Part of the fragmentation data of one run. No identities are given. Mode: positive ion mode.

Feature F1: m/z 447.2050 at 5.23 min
high, 30-100%: 89.060 133.086 133.098 144.077 166.090 177.114 411.182 431.269 447.203
mid, 10-30%: 90.063 122.063 127.073 128.081 138.060 138.067 184.070 188.102 221.137 261.140 262.119 328.678 359.191 360.178 366.105 387.240 387.257 413.684 425.223

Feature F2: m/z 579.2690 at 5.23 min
high, 30-100%: 176.085 184.084 286.696 305.159 330.090 331.661 366.120 378.103 378.117 385.264 457.067 531.187 531.217 563.178
mid, 10-30%: 104.110 184.068 217.090 253.186 322.117 334.138 398.669 444.153 473.211 561.154 561.246 561.346 562.309 562.334

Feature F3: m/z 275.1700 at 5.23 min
high, 30-100%: 91.055 92.059 105.069 117.069 119.083 119.093
mid, 10-30%: 69.071 79.055 91.050 93.072 118.070 120.079 123.051 131.084 131.094 133.102 135.102 145.103 146.030 147.016 147.115 147.123 159.087 159.115 185.134 194.046 235.155 257.194

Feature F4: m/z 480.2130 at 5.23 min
high, 30-100%: 71.053 93.075 104.105 104.114 149.025 184.073 208.071 266.124 268.097 277.095 344.112 356.219 365.213 376.109 462.254 480.213
mid, 10-30%: 147.043 185.125 206.125 215.182 235.163 257.102 279.173 306.112 331.144 351.753 422.116 437.195

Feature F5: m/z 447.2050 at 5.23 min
high, 30-100%: 89.058 133.085 133.094 144.077 166.100 177.111 240.108 387.236
mid, 10-30%: 89.065 114.094 117.091 122.074 126.137 177.119 207.063 249.109 268.071 306.153 311.290 320.064 344.191 386.182 386.263 403.173 424.162 425.212 429.230 430.180

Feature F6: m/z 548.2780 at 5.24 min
high, 30-100%: 104.110 184.075
mid, 10-30%: 104.102 530.284 531.298 548.271
low, 0-10%: 86.104 102.055 105.113 125.005 125.102 165.127 185.072 211.171 247.192 273.190 301.082 347.227 375.167 419.224 489.083 495.131 504.610 505.266 512.285 512.353 527.262 531.229

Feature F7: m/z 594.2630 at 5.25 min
high, 30-100%: 247.183 260.244 274.109 488.279 544.167 544.234 562.256 576.136 576.291 577.295
mid, 10-30%: 137.066 213.088 235.178 248.188 248.197 322.079 408.290 430.188 464.827 468.206 494.178 521.861 522.380 558.176 576.314 576.401 577.245 583.589

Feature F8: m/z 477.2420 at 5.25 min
high, 30-100%: 110.066 112.051 132.071 165.054 165.098 207.061 207.075 208.075 264.189 265.103 268.190 287.189 290.209 291.699 299.162 302.145 305.236 328.203 345.186 375.113 415.238 415.708 419.180 419.220 441.251 447.242 459.199 460.259

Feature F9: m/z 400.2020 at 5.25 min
high, 30-100%: 135.084 338.174 347.192
mid, 10-30%: 107.054 119.052 121.068 123.049 127.091 137.133 149.066 150.031 161.073 171.080 171.106 173.093 174.057 179.101 203.056 229.125 268.097 284.140 294.244 295.686 301.056 354.179 365.212 366.156 383.155

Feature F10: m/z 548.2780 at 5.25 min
high, 30-100%: 104.108 184.074 530.289
mid, 10-30%: 104.115 531.296
low, 0-10%: 86.095 109.108 114.051 185.076 185.900 187.076 235.183 238.132 245.169 245.185 258.122 293.160 317.164 412.164 427.194 441.238 443.351 470.221 472.098 507.292 511.368 530.309 530.336

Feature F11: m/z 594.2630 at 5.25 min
high, 30-100%: 114.096 143.080 151.037 175.071 219.075 231.086 235.196 247.179 289.207 291.190 317.097 341.247 408.298 453.858 473.149 475.162 497.203 521.041 535.362 544.245 558.328 562.246 576.278 577.235 577.274
mid, 10-30%: 212.107 335.204 446.255

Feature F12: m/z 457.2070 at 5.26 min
high, 30-100%: 413.216 413.265 414.262 428.228
mid, 10-30%: 56.049 95.050 109.101 210.126 227.109 245.067 245.142 247.183 254.180 327.154 336.674 353.157 358.135 363.106 371.203 381.236 387.217 413.247 414.218 416.118 423.172 428.251 428.724 440.222

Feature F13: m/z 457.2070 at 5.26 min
high, 30-100%: 248.186 413.220 413.255 413.271 428.231 440.238
mid, 10-30%: 120.082 126.092 139.074 147.120 169.085 184.075 230.143 251.125 277.162 286.163 287.162 304.196 335.158 371.145 371.192 371.208 411.209 413.206 414.217 414.266 421.249 429.246

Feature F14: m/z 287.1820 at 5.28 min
high, 30-100%: 106.029 123.057
mid, 10-30%: 106.036 124.064
low, 0-10%: 78.033 83.085 105.045 107.039 107.085 107.091 117.077 119.092 128.066 128.932 172.064 173.123 186.093 201.073 205.077 205.127 205.135 206.146 208.040 226.143 233.148 239.170 241.054 271.109

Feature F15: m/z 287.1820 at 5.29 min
high, 30-100%: 106.028 123.056
mid, 10-30%: 78.034 205.134
low, 0-10%: 83.083 105.078 107.028 124.122 133.081 137.102 144.063 150.102 158.095 162.034 171.132 186.056 195.995 197.005 201.113 206.127 225.171 241.068 241.151 247.030 259.068 269.173 270.155 270.188

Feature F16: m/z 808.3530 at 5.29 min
high, 30-100%: 776.335
mid, 10-30%: 297.145 313.168 473.197 504.217 505.223 566.116 777.336 777.362
low, 0-10%: 255.174 337.248 350.139 370.204 440.153 464.212 502.211 507.117 550.209 567.304 680.220 687.142 732.328 733.341 750.233 776.441 778.299 788.406 791.459

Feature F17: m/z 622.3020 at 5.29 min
high, 30-100%: 385.074 589.302 590.299 622.298
mid, 10-30%: 98.102 213.127 263.095 264.173 307.230 327.128 351.091 448.179 464.181 465.184 545.249 565.027 577.398 578.395 591.327
low, 0-10%: 136.086 415.136 433.112 460.240 461.218 466.175 562.325 578.243 604.289

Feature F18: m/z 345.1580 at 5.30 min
high, 30-100%: 273.169
mid, 10-30%: 273.186 274.182
low, 0-10%: 99.086 100.117 107.052 107.087 109.099 114.095 124.082 133.104 146.100 147.086 161.075 164.122 166.133 174.098 181.075 205.017 218.080 231.097 247.074 259.131 274.125 304.178 305.140 328.057 328.219

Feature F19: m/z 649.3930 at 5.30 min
high, 30-100%: 89.057 133.089 163.099 175.031 177.109 187.135 228.155 279.040 316.122 372.102 373.137 379.194 389.110 398.154 465.347 481.096 514.528 534.643 570.629 589.290 595.592 606.351 615.365 617.685 628.316 632.228 633.374 634.264

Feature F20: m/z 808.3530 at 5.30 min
high, 30-100%: 808.360
mid, 10-30%: 462.184 504.221 776.328 776.355 777.329
low, 0-10%: 310.153 367.267 373.172 467.275 473.199 497.283 506.229 523.209 523.230 565.201 585.174 623.207 635.344 640.247 677.753 678.417 748.362 758.329 763.122 766.856 793.007 801.797

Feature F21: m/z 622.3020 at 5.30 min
high, 30-100%: 590.297 622.308
mid, 10-30%: 125.070 385.071 413.063 501.231 578.411 588.285 589.292 603.321
low, 0-10%: 113.031 147.118 209.141 338.241 344.169 386.064 387.165 395.154 429.783 431.124 437.214 465.177 518.618 538.333 553.291 572.305 586.237 591.304

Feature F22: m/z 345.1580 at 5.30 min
high, 30-100%: 273.169
mid, 10-30%: 274.170
low, 0-10%: 95.091 105.068 114.094 117.066 119.075 120.086 125.098 135.078 137.097 143.085 156.134 213.108 219.143 257.098 259.210 263.124 264.188 274.096 274.184 285.136 305.145 309.105 310.141 327.053 328.064 328.177

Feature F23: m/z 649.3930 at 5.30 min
high, 30-100%: 81.081 103.039 114.094 130.096 133.092 199.173 326.118 379.150 444.072 484.150 484.180 496.125 501.574 510.256 520.191 532.699 537.658 568.298 573.148 574.827 585.943 617.290 631.352 632.227 632.274 632.316 633.074 640.790

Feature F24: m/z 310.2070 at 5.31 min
high, 30-100%: 292.228
mid, 10-30%: 293.230
low, 0-10%: 80.055 94.072 95.086 108.087 121.101 123.082 124.112 125.094 126.127 136.078 149.130 164.146 174.128 182.155 192.138 194.157 210.157 246.223 248.205 264.197 264.234 274.217 275.216 276.196 276.210 293.255

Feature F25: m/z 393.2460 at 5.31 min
high, 30-100%: 205.133 215.052 293.187 375.264 375.279 376.280
mid, 10-30%: 96.041 105.079 114.088 123.054 149.097 171.101 206.140 215.064 231.089 231.099 248.165 252.157 275.166 288.208 294.151 305.175 335.189 347.175 352.173 353.163 357.257 376.234

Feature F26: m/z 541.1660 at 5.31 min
high, 30-100%: 227.177 340.257 341.240 341.261 342.248 506.365 523.386 524.369
mid, 10-30%: 128.066 196.169 198.184 210.148 228.159 241.161 284.224 323.236 340.274 341.279 358.171 392.289 397.322 451.195 505.381 511.219 523.030 523.097 523.402 525.382

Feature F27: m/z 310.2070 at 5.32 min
high, 30-100%: 292.228
mid, 10-30%: 293.228
low, 0-10%: 80.049 80.055 93.070 95.087 105.069 108.079 124.075 133.103 136.075 174.133 176.146 192.138 194.151 194.161 210.151 222.151 236.201 248.204 264.229 264.242 265.234 274.211 274.226 275.201 275.217 276.200

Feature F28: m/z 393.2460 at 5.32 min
high, 30-100%: 205.132 293.185 375.264 376.277 393.244
mid, 10-30%: 119.096 149.061 199.076 205.144 213.129 214.153 215.052 230.120 231.090 245.116 273.099 275.128 294.197 305.177 314.213 375.216 375.282 376.176 376.257
low, 0-10%: 188.072 265.148 293.203 384.241

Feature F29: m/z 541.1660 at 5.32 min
high, 30-100%: 114.095 196.177 210.147 210.157 227.183 279.208 340.257 340.270 341.235 341.250 342.240 357.296 411.292 523.378 523.393
mid, 10-30%: 100.115 228.159 284.236 314.111 323.222 363.104 393.280 397.312 414.347 415.256 472.301 507.352 524.380

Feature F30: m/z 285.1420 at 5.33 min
high, 30-100%: 81.070 91.058 105.071 119.088 147.118 157.100 175.109
mid, 10-30%: 91.051 109.099 119.081 121.103 123.117 129.076 133.102 148.127 187.048
low, 0-10%: 78.047 79.055 95.055 95.084 97.067 117.072 124.119 132.096 142.079 164.090 175.118 202.108

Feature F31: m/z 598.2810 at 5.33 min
high, 30-100%: 184.073
low, 0-10%: 98.056 104.106 161.145 172.083 173.129 185.082 201.061 227.073 229.049 258.880 259.146 284.086 327.214 328.976 408.246 419.223 428.216 448.070 467.262 477.346 492.267 498.257 516.372 537.411 555.427 562.372 581.249

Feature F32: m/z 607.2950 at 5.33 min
high, 30-100%: 575.287 576.295
mid, 10-30%: 281.144
low, 0-10%: 185.032 224.109 230.823 234.138 235.171 247.184 265.105 273.115 294.148 307.027 335.251 403.233 409.207 435.202 450.295 476.187 514.732 518.267 520.204 521.122 523.209 572.224 587.324 598.380 602.307

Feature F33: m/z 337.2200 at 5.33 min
high, 30-100%: 301.242 319.241 320.239
mid, 10-30%: 81.075 107.066 134.096 137.032 149.109 150.124 187.121 247.080 263.178 301.228 337.220
low, 0-10%: 111.083 112.116 142.085 147.049 148.064 160.083 163.128 163.145 176.084 236.215 266.171 279.135 295.121 319.146

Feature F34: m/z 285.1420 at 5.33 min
high, 30-100%: 81.071 105.070 147.118 157.106
mid, 10-30%: 91.055 93.068 95.084 97.064 109.065 119.089 121.107 123.120 129.071 133.102 154.124 165.127 175.114 270.066
low, 0-10%: 105.078 107.050 107.089 109.102 121.100 129.077 131.091 142.078 148.113 149.102

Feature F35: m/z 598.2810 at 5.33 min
high, 30-100%: 184.075
mid, 10-30%: 598.285
low, 0-10%: 108.051 111.046 125.026 129.074 135.123 149.095 153.027 185.076 185.085 203.175 228.168 265.152 327.126 330.128 350.127 359.130 365.174 370.182 445.111 447.211 496.057 554.320 555.429 563.217 569.186 580.298

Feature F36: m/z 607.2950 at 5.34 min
high, 30-100%: 547.215 575.281 575.307 576.295
mid, 10-30%: 118.089 119.054 177.072 315.091 327.114 348.229 357.223 400.179 417.085 422.206 434.136 439.206 454.858 461.258 465.150 466.200 484.245 490.172 508.500 509.251 537.684 554.186 560.807 590.137

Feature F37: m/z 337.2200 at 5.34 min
high, 30-100%: 149.109 301.234 319.239 320.250
mid, 10-30%: 100.080 119.068 120.071 188.089 222.143 245.156 251.100 279.082 302.183 302.230
low, 0-10%: 83.050 97.074 100.114 123.094 144.023 151.122 175.127 235.064 261.153 282.078 287.189 291.152 294.204 301.219

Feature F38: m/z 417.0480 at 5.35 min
high, 30-100%: 361.010
mid, 10-30%: 281.043 281.055 362.016
low, 0-10%: 101.034 121.105 137.023 155.118 203.186 235.115 253.053 275.120 327.132 333.023 336.096 337.103 339.144 349.008 349.147 357.005 357.017 360.979 362.032 375.023 375.035 375.188 399.073 402.110

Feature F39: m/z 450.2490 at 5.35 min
high, 30-100%: 80.056 89.061 102.069 124.079 133.089 317.093
mid, 10-30%: 73.029 89.068 145.100 177.109 184.076 194.109 246.143 254.214 256.064 265.112 277.160 288.138 293.156 305.136 336.257 337.041 351.180 390.160 425.155 433.177 433.210 433.235

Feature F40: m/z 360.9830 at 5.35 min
high, 30-100%: 281.036 281.052 282.049
mid, 10-30%: 99.062 145.069 154.087 194.124 207.102 262.141 282.038 320.102 343.164
low, 0-10%: 120.075 166.095 205.061 208.081 227.190 251.136 254.055 262.081 279.095 280.164 300.171 312.985 316.024 320.072 320.169 342.987

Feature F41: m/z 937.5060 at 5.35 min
high, 30-100%: 937.501
low, 0-10%: 163.063 182.078 211.070 244.152 283.207 287.061 357.256 396.130 577.791 611.303 620.817 662.174 675.430 706.347 708.362 755.043 777.604 781.466 794.376 849.304 856.212 862.065 866.417 872.417 895.103 919.474 920.861

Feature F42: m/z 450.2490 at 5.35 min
high, 30-100%: 89.062 133.086 149.025 156.085 177.107 178.081 208.144 211.029 221.127 260.116 334.174 350.676 361.240 370.029 378.773 379.282 406.188 411.141
mid, 10-30%: 104.109 124.079 133.097 237.117 281.183 303.144 347.187 348.261 393.196 450.248

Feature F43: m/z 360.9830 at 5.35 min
high, 30-100%: 281.047
mid, 10-30%: 170.090 282.043
low, 0-10%: 94.073 107.093 128.062 134.107 135.090 138.085 145.104 158.066 176.093 189.098 195.116 201.162 210.104 216.072 219.099 224.096 232.063 243.114 245.131 280.199 282.073 300.203 301.209 313.003 344.052

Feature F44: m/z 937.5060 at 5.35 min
high, 30-100%: 937.501
low, 0-10%: 119.088 203.088 416.237 439.340 472.224 490.199 490.267 492.315 536.245 539.196 614.296 643.890 676.228 683.812 686.748 699.795 760.597 773.399 805.534 822.439 903.218 903.299 916.943 928.491 928.861 933.166 934.120

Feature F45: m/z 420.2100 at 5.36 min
high, 30-100%: 331.184 349.203
mid, 10-30%: 114.091 193.050 196.174 207.073 295.247 330.205 331.196 337.210 339.026 350.203 386.143 402.230 403.178 403.271 420.212
low, 0-10%: 81.071 148.111 171.050 215.031 229.164 230.080 231.196 250.016 332.171 358.201 403.206

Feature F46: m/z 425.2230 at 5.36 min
high, 30-100%: 104.111 114.092 121.029 123.081 142.098 149.024 149.108 161.061 184.142 185.084 187.149 210.155 215.051 238.189 247.180 254.211 268.216 268.721 282.159 323.197 326.172 337.253 352.687 367.234 368.176 408.158 408.241 408.274

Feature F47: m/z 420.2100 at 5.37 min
high, 30-100%: 331.202 349.202
mid, 10-30%: 112.115 149.023 159.117 206.123 215.038 227.146 229.062 233.166 253.105 276.199 293.142 301.241 317.188 320.185 325.177 331.191 339.025 361.168 363.175 378.315 393.209 402.228 402.253 402.291 403.250 403.307

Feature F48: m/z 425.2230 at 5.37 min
high, 30-100%: 109.103 114.092
mid, 10-30%: 98.097 122.106 123.080 126.124 149.024 155.125 170.122 173.108 182.159 213.202 240.147 254.227 275.222 281.115 290.895 294.162 295.248 315.148 325.266 335.098 354.261 362.150 381.268 385.752 408.179 408.214

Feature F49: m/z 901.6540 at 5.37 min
high, 30-100%: 901.650
low, 0-10%: 398.258 405.189 420.171 483.328 536.377 546.155 612.761 736.050 759.356 777.725 784.336 799.722 802.440 807.357 818.256 841.312 858.683 864.797 881.790 886.318 889.648 893.220

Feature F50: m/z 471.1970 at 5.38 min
high, 30-100%: 333.081 335.096
low, 0-10%: 110.101 156.098 176.118 207.170 272.891 294.158 304.161 317.146 321.072 334.083 336.102 338.174 339.190 341.159 342.174 388.174 389.220 395.297 402.173 407.237 409.208 415.253 436.349 454.207 454.273 454.331

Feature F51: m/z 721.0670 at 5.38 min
high, 30-100%: 215.142
mid, 10-30%: 316.111 546.244
low, 0-10%: 169.138 186.024 216.137 325.200 367.167 417.156 417.170 424.187 481.352 489.169 512.122 518.818 530.261 559.833 575.357 576.346 601.333 610.859 611.394 617.339 667.392 676.282 696.858 698.931 713.315

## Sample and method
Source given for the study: cover crops
Preparation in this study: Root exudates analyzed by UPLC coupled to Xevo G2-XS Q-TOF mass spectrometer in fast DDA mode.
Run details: material: root exudate
Project: CoverCrop RootExudates LCMS/MS DDA
MassIVE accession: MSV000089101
